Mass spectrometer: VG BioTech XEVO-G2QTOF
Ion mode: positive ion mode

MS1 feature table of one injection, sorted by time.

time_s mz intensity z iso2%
516 91.503 1.8e2 - -
516 213.185 1.8e2 - -
516 195.994 1.3e2 - -
517 223.988 2.4e2 - -
517 130.049 2.3e2 - -
517 158.001 2.0e2 - -
517 199.171 1.6e2 - -
517 149.929 1.8e2 - -
517 190.956 2.6e2 - -
517 279.224 2.5e2 - -
517 182.984 1.3e2 - -
518 251.197 1.6e2 - -
518 335.196 1.2e2 - -
518 188.955 1.5e2 - -
518 131.533 1.8e2 - -
518 293.210 1.5e2 - -
518 295.232 1.3e2 - -
518 186.981 3.1e2 - -
519 293.217 1.9e2 - -
519 94.042 1.3e2 - -
519 253.213 1.3e2 - -
519 143.957 1.3e2 - -
519 355.102 2.1e2 - -
519 227.198 1.3e2 - -
519 195.989 1.3e2 - -
519 281.245 2.7e2 1 -
519 188.960 2.1e2 - -
519 113.019 1.4e2 - -
519 142.123 1.4e2 - -
519 182.958 1.3e2 - -
520 91.506 2.0e2 - -
520 449.106 1.6e2 - -
520 158.005 1.8e2 - -
520 131.535 1.4e2 - -
521 153.129 1.4e2 - -
521 171.148 1.2e2 - -
521 476.276 2.1e2 - -
521 101.072 1.6e2 - -
521 165.985 1.5e2 - -
522 518.322 1.7e2 - -
522 251.198 1.4e2 - -
522 519.331 1.4e2 - -
522 178.988 1.2e2 - -
523 518.330 2.5e2 - -
523 153.128 1.7e2 - -
523 279.228 3.2e2 - -
523 163.041 3.1e2 - -
523 195.993 2.1e2 - -
523 281.245 2.7e2 - -
523 199.169 1.3e2 - -
523 151.035 1.5e2 - -
524 131.533 3.0e2 - -
524 182.963 1.4e2 - -
524 156.990 2.7e2 - -
524 91.502 2.5e2 - -
524 149.932 2.0e2 - -
526 110.019 4.1e2 - -
526 141.983 2.8e2 - -
526 94.044 2.2e2 - -
526 156.992 2.2e2 - -
526 449.101 1.9e2 - -
526 223.986 1.6e2 - -
526 85.076 1.2e2 - -
526 113.015 2.7e2 - -
527 158.961 2.5e2 - -
527 140.995 1.7e2 - -
527 223.991 2.7e2 - -
527 151.036 1.6e2 - -
527 169.974 1.5e2 - -
528 130.007 1.8e2 - -
528 163.035 2.6e2 - -
528 279.233 3.6e2 - -
528 91.503 1.9e2 - -
528 169.979 1.5e2 - -
529 281.252 1.6e2 - -
529 227.200 1.4e2 - -
529 131.534 1.6e2 - -
529 174.954 1.3e2 - -
529 297.243 2.3e2 - -
529 195.992 1.4e2 - -
529 188.956 2.5e2 - -
529 335.195 1.2e2 - -
529 648.202 1.3e2 - -
530 149.929 2.5e2 - -
530 279.226 2.2e2 - -
530 148.060 1.9e2 - -
530 156.988 2.0e2 - -
530 284.911 1.6e2 - -
530 186.958 1.2e2 - -
530 163.039 3.2e2 - -
530 94.045 1.6e2 - -
530 186.977 1.9e2 - -
531 281.248 3.1e2 - -
531 91.505 2.0e2 - -
531 165.984 1.8e2 - -
531 297.249 1.7e2 - -
531 279.231 2.7e2 - -
531 130.964 1.3e2 - -
531 158.003 3.9e2 - -
531 131.530 1.3e2 - -
